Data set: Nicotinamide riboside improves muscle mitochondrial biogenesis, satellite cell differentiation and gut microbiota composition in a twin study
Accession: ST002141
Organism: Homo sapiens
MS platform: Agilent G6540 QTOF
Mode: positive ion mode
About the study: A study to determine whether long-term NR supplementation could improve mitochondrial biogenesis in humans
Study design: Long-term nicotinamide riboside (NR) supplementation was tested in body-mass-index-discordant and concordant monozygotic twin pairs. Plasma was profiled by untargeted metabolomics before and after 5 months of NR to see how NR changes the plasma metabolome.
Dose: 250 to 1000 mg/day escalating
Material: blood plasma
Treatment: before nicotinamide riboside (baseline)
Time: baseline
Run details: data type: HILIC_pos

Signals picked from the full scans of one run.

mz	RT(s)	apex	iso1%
347.233	95	6.7e2	-
289.291	95	5.2e2	-
688.519	95	5.1e2	-
172.098	95	4.3e2	-
308.292	96	1.2e3	-
464.284	96	1.1e3	38
322.284	96	9.0e2	-
391.343	96	6.4e2	-
227.124	96	5.3e2	-
346.130	96	4.3e2	-
500.302	96	4.3e2	-
153.139	96	4.2e2	-
295.105	98	9.3e2	-
466.293	98	8.2e2	-
708.494	98	3.9e2	-
301.188	98	2.1e3	-
370.210	98	1.4e3	-
540.363	98	1.3e3	28
148.112	98	4.5e2	-
428.380	98	4.3e2	-
227.154	99	7.6e2	-
333.300	99	6.7e2	-
585.227	99	5.3e2	-
213.145	99	5.2e2	-
454.332	99	4.9e2	-
371.166	99	4.6e2	-
386.121	99	4.0e2	-
141.101	99	3.8e2	-
114.090	100	8.7e2	-
266.221	100	5.8e2	-
195.146	100	4.8e2	-
150.128	100	4.0e2	-
110.060	100	3.9e2	-
244.262	100	3.8e2	-
364.141	100	5.6e2	-
410.347	100	4.1e2	-
488.312	101	6.7e2	-
111.055	101	4.6e2	-
337.143	101	9.6e2	-
545.344	101	6.4e2	-
